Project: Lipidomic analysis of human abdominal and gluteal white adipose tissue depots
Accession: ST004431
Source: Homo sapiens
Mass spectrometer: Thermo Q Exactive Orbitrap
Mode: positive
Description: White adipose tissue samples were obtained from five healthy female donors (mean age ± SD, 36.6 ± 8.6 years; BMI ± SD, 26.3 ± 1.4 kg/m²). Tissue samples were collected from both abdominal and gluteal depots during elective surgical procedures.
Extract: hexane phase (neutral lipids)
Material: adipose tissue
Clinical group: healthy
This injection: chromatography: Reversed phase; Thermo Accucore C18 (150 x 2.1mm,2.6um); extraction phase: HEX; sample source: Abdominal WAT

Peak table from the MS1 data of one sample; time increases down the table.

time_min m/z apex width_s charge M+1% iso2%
31.83 420.9690 9.8e4 66 - - -
31.83 895.7196 9.4e4 53 - - -
31.87 422.8828 5.9e5 279 - - -
31.87 336.1295 3.9e5 437 - - -
31.87 658.5114 1.9e5 562 - - -
31.87 385.1550 1.9e5 287 - - -
31.87 672.7789 1.3e5 285 - - -
31.87 865.7700 1.3e5 412 - - -
31.87 615.4872 9.5e4 141 - - -
31.87 655.3368 8.9e4 120 - - -
31.87 557.4464 8.8e4 66 - - -
31.92 263.1648 9.1e4 40 - - -
31.96 299.1474 9.2e4 48 - - -
31.96 286.9079 8.7e4 21 - - -
31.96 325.2379 8.6e4 24 - - -
32.01 284.9108 2.3e5 467 - - -
32.01 604.5394 1.0e5 53 - - -
32.05 441.2988 7.6e5 440 - - -
32.05 308.2803 1.5e5 450 - - -
32.05 275.2012 9.6e4 368 - - -
32.05 550.2189 8.4e4 37 - - -
32.09 820.7803 1.3e5 154 - - -
32.09 464.9126 1.0e5 112 - - -
32.09 335.2571 8.1e4 21 - - -
32.09 514.8764 7.9e4 37 - - -
32.14 337.2356 1.1e5 344 - - -
32.14 518.4069 8.5e4 40 - - -
32.14 899.7916 8.3e4 27 - - -
32.18 352.8983 1.2e6 450 - - -
32.18 354.8952 3.9e5 333 - - -
32.18 394.3028 2.3e5 325 - - -
32.18 659.2890 1.7e5 385 - - -
32.18 886.7673 1.3e5 178 - - -
32.23 425.2160 3.9e5 448 1 20 -
32.23 385.2357 1.6e5 412 - - -
32.27 521.3830 2.9e5 469 - - -
32.27 352.9847 8.2e4 37 - - -
32.32 614.8201 3.9e5 261 - - -
32.32 415.2737 3.4e5 420 - - -
32.32 442.3024 2.2e5 431 - - -
32.32 429.2622 2.0e5 399 - - -
32.32 556.9444 9.6e4 104 - - -
32.32 819.7290 7.8e4 27 - - -
32.32 478.9282 7.6e4 35 - - -
32.36 293.1737 1.1e5 355 - - -
32.36 930.8502 9.1e4 13 - - -
32.36 835.7676 8.5e4 32 - - -
32.40 505.8643 3.0e5 298 - - -
32.40 569.4349 2.1e5 285 - - -
32.40 557.8649 1.1e5 58 - - -
32.45 818.7826 1.9e5 202 - - -
32.45 284.9940 1.5e5 320 - - -
32.45 269.1751 8.3e4 27 - - -
32.49 393.2997 8.7e5 442 - - -
32.49 429.2413 7.3e5 295 - - -
32.49 437.8763 3.6e5 472 - - -
32.49 553.4613 1.3e5 357 - - -
32.54 335.1260 1.7e6 442 - - -
32.54 573.8517 3.2e5 279 - - -
32.54 349.0609 3.1e5 314 - - -
32.54 641.8393 2.6e5 229 - - -
32.54 350.9879 2.5e5 346 - - -
32.54 311.9297 2.4e5 178 - - -
32.54 348.9909 2.4e5 336 - - -
32.54 709.8267 2.2e5 181 - - -
32.54 777.8142 1.7e5 178 - - -
32.54 845.8018 1.4e5 151 - - -
32.54 425.1354 1.4e5 242 - - -
32.54 343.1320 1.3e5 48 - - -
32.58 304.3006 1.7e6 533 1 23 -
32.58 326.3788 1.5e6 589 1 25 -
32.58 488.8738 1.5e6 247 - - -
32.58 556.8614 1.3e6 218 - - -
32.58 447.9050 1.2e6 19 - - -
32.58 624.8489 1.1e6 197 - - -
32.58 692.8364 9.5e5 149 - - -
32.58 760.8239 9.0e5 90 1 14 28
32.58 515.8931 8.3e5 19 - - -
32.58 583.8807 7.3e5 19 - - -
32.58 379.9173 6.7e5 58 - - -
32.58 451.2315 6.4e5 216 1 23 -
32.58 828.8114 6.3e5 61 - - -
32.58 259.1331 6.1e5 250 - - -
32.58 299.1109 5.5e5 317 - - -
32.58 896.7995 4.7e5 16 - - -
32.58 490.8706 4.6e5 247 - - -
32.58 558.8584 4.4e5 207 - - -
32.58 964.7856 4.1e5 13 - - -
32.58 626.8461 3.8e5 181 - - -
32.58 365.1062 3.8e5 13 - - -
32.58 332.3319 3.7e5 528 - - -
32.58 343.2959 3.5e5 458 - - -
32.58 340.3582 2.8e5 509 - - -
32.58 694.8337 2.6e5 173 - - -
32.58 417.3465 2.1e5 255 - - -
32.58 830.8089 1.9e5 45 - - -
32.58 342.3739 1.8e5 491 - - -
32.58 258.1366 1.3e5 317 - - -
32.58 919.8168 1.1e5 93 - - -
32.58 289.1784 1.0e5 226 - - -
32.58 303.1585 1.0e5 69 - - -
32.58 623.3052 8.5e4 16 - - -
32.62 1110.7906 1.5e6 11 - - -
32.62 736.8588 1.4e6 8 - - -
32.62 804.8463 1.4e6 8 - - -
32.62 872.8335 1.1e6 8 - - -
32.62 940.8212 9.8e5 8 - - -
32.62 256.9626 9.7e5 19 - - -
32.62 1178.7784 9.1e5 8 - - -
32.62 270.9782 8.4e5 24 - - -
32.62 668.8718 7.7e5 11 - - -
32.62 423.2000 6.8e5 269 1 24 -
32.62 651.8679 6.3e5 16 - - -
32.62 460.9254 6.0e5 13 - - -
32.62 719.8554 5.5e5 13 - - -
32.62 596.9006 5.1e5 13 - - -
32.62 528.9132 4.6e5 13 - - -
32.62 787.8429 4.5e5 13 - - -
32.62 474.9412 4.3e5 13 - - -
32.62 855.8302 3.9e5 13 - - -
32.62 542.9287 3.8e5 11 - - -
32.62 365.2780 3.7e5 13 - - -
32.62 765.8384 3.7e5 11 - - -
32.62 732.8755 3.4e5 13 - - -
32.62 923.8165 3.4e5 11 - - -
32.62 392.9376 3.3e5 13 - - -
32.62 1032.7732 2.9e5 13 - - -
32.62 406.9535 2.7e5 13 - - -
32.62 610.9164 2.5e5 16 - - -
32.62 991.8039 2.3e5 11 - - -
32.62 304.1550 2.0e5 469 - - -
32.62 746.8912 1.9e5 11 - - -
32.62 678.9036 1.8e5 16 - - -
32.62 294.2410 1.8e5 21 - - -
32.62 317.1157 1.7e5 96 - - -
32.62 651.3367 1.6e5 234 - - -
32.62 261.1109 1.6e5 239 - - -
32.62 271.1893 1.6e5 120 - - -
32.62 479.2630 1.5e5 279 - - -
32.62 457.2765 1.4e5 51 - - -
32.62 966.7846 1.3e5 11 - - -
32.62 315.1787 1.2e5 19 - - -
32.62 319.2253 9.7e4 298 - - -
32.62 614.5684 9.1e4 29 - - -
32.67 446.8887 1.4e6 11 - - -
32.67 378.9010 9.5e5 11 - - -
32.67 514.8765 9.1e5 11 - - -
32.67 582.8637 8.0e5 11 - - -
32.67 273.1678 7.2e5 21 - - -
32.67 650.8514 6.5e5 11 - - -
32.67 718.8390 5.9e5 11 - - -
32.67 786.8265 5.1e5 11 - - -
32.67 351.1000 4.3e5 64 1 27 -
32.67 854.8134 3.8e5 11 - - -
32.67 664.8880 3.7e5 13 - - -
32.67 922.8018 2.9e5 8 - - -
32.67 812.8329 2.5e5 11 - - -
32.67 800.8633 2.5e5 11 - - -
32.67 255.9785 2.5e5 8 - - -
32.67 807.8233 2.0e5 11 - - -
32.67 841.8173 1.9e5 11 - - -
32.67 257.1368 1.8e5 38 - - -
32.67 257.1476 1.6e5 13 - - -
32.71 300.8960 1.4e6 16 - - -
32.71 436.8715 1.2e6 16 - - -
32.71 368.8835 1.2e6 16 - - -
32.71 504.8593 9.8e5 16 - - -
32.71 572.8469 8.0e5 13 - - -
32.71 640.8344 6.2e5 13 - - -
32.71 708.8218 5.2e5 13 - - -
32.71 776.8090 4.8e5 13 - - -
32.71 912.7830 3.2e5 13 - - -
32.71 408.9204 2.4e5 24 - - -
32.71 399.1790 2.0e5 13 - - -
32.71 340.9320 1.7e5 32 - - -
32.71 384.8576 1.4e5 16 - - -
32.71 520.8334 1.0e5 16 - - -
32.71 467.2056 8.2e4 13 - - -
32.76 680.8701 1.2e5 13 - - -
32.76 314.0982 9.9e4 11 - - -
32.76 748.8577 8.9e4 11 - - -
32.76 252.1603 8.4e4 36 - - -
32.81 544.8959 1.6e5 19 - - -
32.81 476.9084 1.6e5 22 - - -
32.81 612.8833 1.3e5 16 - - -
32.81 292.1720 1.2e5 16 - - -
32.81 816.8460 1.1e5 11 - - -
32.81 714.7790 1.1e5 14 - - -
32.81 782.7676 7.9e4 11 - - -
32.81 918.7428 7.3e4 11 - - -
32.81 853.8032 4.2e4 33 - - -
32.85 272.9451 3.1e5 27 - - -
32.85 442.8282 2.3e5 19 - - -
32.85 510.8162 1.8e5 16 - - -
32.85 578.8038 1.5e5 16 - - -
32.85 550.8531 1.3e5 16 - - -
32.85 646.7901 1.1e5 14 - - -
32.85 618.8408 8.5e4 11 - - -
32.85 629.4010 8.0e4 14 - - -
32.85 602.9849 5.7e4 14 - - -
32.85 620.5949 5.5e4 22 - - -
32.85 252.1238 5.3e4 33 - - -
32.85 385.8740 5.0e4 16 - - -
32.89 306.8526 3.8e5 19 - - -
32.89 374.8403 2.6e5 16 - - -
32.89 346.8895 1.5e5 22 - - -
32.89 414.8778 1.3e5 19 - - -
32.89 482.8655 1.2e5 14 - - -
32.89 254.1395 1.1e5 46 - - -
32.89 448.7848 9.0e4 16 - - -
32.89 593.7130 8.0e4 33 - - -
32.89 516.7727 7.9e4 11 - - -
32.89 682.2320 7.6e4 30 - - -
32.89 638.4061 7.3e4 22 - - -
32.89 578.8703 7.2e4 35 - - -
32.89 717.6533 7.1e4 49 - - -
32.89 664.8221 7.1e4 25 - - -
32.89 488.8223 6.5e4 11 - - -
32.89 629.5998 6.1e4 16 - - -
32.89 793.2489 5.9e4 16 - - -
32.89 702.8054 5.9e4 11 - - -
32.89 655.6149 5.8e4 14 - - -
32.89 652.7482 4.9e4 19 - - -
32.94 284.8707 3.0e5 22 - - -
32.94 424.8981 2.0e5 25 - - -
32.94 404.8204 1.5e5 16 - - -
32.94 278.9017 1.5e5 30 - - -
32.94 498.8425 1.5e5 19 - - -
32.94 492.8859 1.4e5 22 - - -
32.94 426.8026 1.2e5 14 - - -
32.94 566.8301 1.0e5 16 - - -
32.94 634.8178 8.7e4 14 - - -
32.94 420.8346 7.9e4 14 - - -
32.94 673.4273 7.6e4 25 - - -
32.94 572.7869 7.5e4 16 - - -
32.94 761.4793 7.4e4 30 - - -
32.94 638.2057 7.3e4 27 - - -
32.94 664.6214 7.0e4 33 - - -
32.94 717.4534 7.0e4 44 - - -
32.94 630.4017 7.0e4 71 - - -
32.94 656.0165 6.8e4 16 - - -
32.94 608.2210 6.8e4 46 3 77 -
32.94 690.8349 6.6e4 33 - - -
32.94 700.0430 6.1e4 33 - - -
32.94 655.8163 5.7e4 35 - - -
32.94 322.8266 5.6e4 16 - - -
32.94 556.8099 5.5e4 11 - - -
32.94 699.8422 5.5e4 41 - - -
32.94 571.6998 5.4e4 22 - - -
32.94 571.5327 5.1e4 25 - - -
32.94 844.7401 4.8e4 16 - - -
32.94 691.4381 4.7e4 33 - - -
32.94 416.3189 4.1e4 25 - - -
32.94 780.6360 3.9e4 92 - - -
32.98 262.8887 2.4e5 30 - - -
32.98 430.8547 2.2e5 22 - - -
32.98 352.8460 1.1e5 19 - - -
32.98 708.6472 9.5e4 16 - - -
32.98 504.7993 9.4e4 19 - - -
32.98 622.8966 8.2e4 49 3 86 -
32.98 647.0111 6.6e4 27 - - -
32.98 735.0635 5.9e4 52 - - -
32.98 586.3764 5.6e4 38 - - -
32.98 538.8792 5.1e4 14 - - -
32.98 735.4646 4.8e4 19 - - -
32.98 659.5850 4.8e4 35 - - -
32.98 673.2260 4.8e4 19 - - -
32.98 726.6601 4.7e4 47 - - -
32.98 608.0543 4.5e4 33 2 117 -
32.98 270.9718 4.4e4 25 - - -
32.98 664.4211 4.1e4 11 - - -
32.98 700.2435 3.8e4 16 - - -
33.03 368.8233 2.1e5 30 - - -
33.03 382.8383 1.3e5 22 - - -
33.03 436.8112 1.3e5 22 - - -
33.03 402.9037 1.0e5 55 - - -
33.03 644.9096 7.9e4 44 - - -
33.03 600.8834 7.8e4 49 - - -
33.03 476.8490 7.8e4 27 - - -
33.03 623.0634 7.6e4 71 - - -
33.03 615.7262 7.6e4 57 - - -
33.03 586.2080 7.4e4 35 - - -
33.03 593.5458 7.2e4 52 3 83 -
33.03 470.8923 6.5e4 30 - - -
33.03 330.8637 6.1e4 22 - - -
33.03 673.6274 5.8e4 30 - - -
33.03 544.8364 5.5e4 25 - - -
33.03 482.8058 4.5e4 14 - - -
33.03 667.0901 4.2e4 22 - - -
33.03 297.1703 3.6e4 22 - - -
33.03 300.8446 3.5e4 11 - - -
33.08 420.7845 9.2e4 25 - - -
33.08 408.8608 8.2e4 30 - - -
33.08 615.5586 7.2e4 71 3 84 -
33.08 637.9062 7.1e4 44 - - -
33.08 752.6755 5.8e4 68 - - -
33.08 566.7701 5.4e4 27 - - -
33.08 630.0668 5.3e4 55 2 102 -
33.08 652.2472 5.1e4 68 - - -
33.08 628.8007 5.0e4 19 - - -
33.08 691.2378 4.9e4 41 - - -
33.08 717.8545 4.5e4 22 - - -
33.08 414.8177 4.4e4 19 - - -
33.08 540.7349 4.3e4 14 - - -
33.08 696.4402 4.2e4 25 - - -
33.12 346.8413 1.0e5 38 - - -
33.12 398.8028 7.5e4 33 - - -
33.12 637.7387 7.2e4 71 - - -
33.12 593.3789 6.6e4 87 2 91 -
33.12 630.2340 6.5e4 71 3 83 -
33.12 378.8409 4.8e4 25 - - -
33.12 600.7160 3.8e4 30 3 173 -
33.17 498.7822 7.3e4 33 - - -
33.17 645.0768 6.3e4 55 - - -
33.17 381.8994 4.2e4 30 - - -
33.17 606.8057 4.0e4 41 - - -
33.17 770.4856 4.0e4 33 - - -
33.21 334.9158 1.2e5 81 - - -
33.21 532.8626 4.9e4 65 - - -
33.21 313.9114 4.7e4 41 - - -
33.21 645.2440 4.3e4 46 - - -
33.21 376.8214 4.0e4 25 - - -
33.21 400.9301 3.9e4 24 - - -
33.21 310.8531 3.8e4 41 - - -
33.21 280.9939 3.6e4 41 - - -
33.21 727.6296 3.3e4 22 - - -
33.21 329.2524 3.3e4 19 - - -
33.26 430.7941 1.1e5 63 - - -
33.26 338.9119 5.4e4 57 - - -
33.26 357.9559 3.9e4 44 - - -
33.26 417.8481 3.7e4 19 - - -
33.26 671.5672 3.5e4 62 - - -
33.26 316.9295 3.1e4 22 - - -
33.31 326.9860 5.4e4 76 - - -
33.31 538.8165 4.8e4 68 - - -
33.31 284.9388 4.6e4 46 - - -
33.31 456.9445 4.4e4 44 - - -
33.31 761.6791 3.8e4 16 - - -
33.35 659.7522 5.3e4 108 - - -
33.35 307.9548 5.2e4 68 - - -
33.35 709.0490 3.1e4 16 - - -
33.35 358.8829 2.9e4 24 - - -
33.39 292.9429 5.4e4 62 - - -
33.39 708.8486 5.4e4 44 - - -
33.39 266.9282 4.4e4 35 - - -
33.39 315.9089 3.1e4 24 - - -
33.44 300.0250 6.4e4 55 - - -
33.44 403.8330 5.6e4 79 - - -
33.44 622.7291 4.6e4 19 - - -
33.44 253.1441 4.0e4 97 - - -
33.44 279.0942 3.4e4 19 - - -
33.44 667.2569 2.9e4 30 - - -
33.44 367.2488 2.7e4 33 - - -
33.49 637.4049 5.4e4 105 - - -
33.49 599.3821 4.5e4 25 - - -
33.49 279.0332 3.9e4 36 - - -
33.49 600.7882 3.7e4 13 - - -
33.49 527.8347 3.6e4 25 - - -
33.49 370.9157 3.4e4 46 - - -
33.49 616.7668 3.2e4 44 - - -
33.53 486.8088 4.1e4 62 - - -
33.53 496.8239 3.4e4 30 - - -
33.58 367.9647 5.2e4 97 - - -
33.58 376.8720 4.7e4 57 - - -
33.58 614.5039 3.4e4 35 - - -
33.58 726.5895 3.0e4 27 - - -
33.62 348.9331 5.3e4 92 - - -
33.62 313.2017 3.1e4 44 - - -
33.67 459.8479 4.0e4 41 - - -
33.67 684.7538 3.6e4 38 - - -
33.67 374.2545 2.8e4 30 - - -
33.71 542.8233 4.3e4 57 - - -
33.71 678.7979 4.3e4 57 - - -
33.71 546.8663 4.0e4 41 - - -
33.71 292.9865 3.5e4 35 - - -
33.71 325.9176 3.2e4 49 - - -
33.71 776.6421 3.2e4 22 - - -
33.76 430.8747 4.5e4 86 - - -
33.76 347.8995 3.6e4 54 - - -
33.76 741.6447 3.4e4 36 - - -
33.85 793.6765 3.3e4 32 - - -
33.85 571.7869 3.2e4 30 - - -
33.90 460.2706 3.7e4 86 - - -
33.90 445.9611 3.6e4 54 - - -
33.90 844.7422 3.3e4 56 - - -
33.90 418.3170 3.2e4 30 - - -
33.90 653.5567 3.2e4 41 - - -
33.94 359.9534 3.1e4 11 - - -
33.94 272.1864 2.9e4 24 - - -
33.98 448.3649 3.6e4 19 - - -
33.98 518.3707 3.2e4 21 - - -
34.08 279.1963 3.3e4 89 - - -
34.08 462.3304 3.2e4 16 - - -
34.12 410.9513 3.5e4 83 - - -
34.12 332.2074 3.2e4 21 - - -
34.12 381.2630 3.1e4 16 - - -
34.12 920.8277 3.1e4 32 - - -
34.16 336.1294 2.9e4 51 - - -
34.21 371.3166 3.5e4 64 - - -
34.21 362.2545 3.5e4 92 - - -
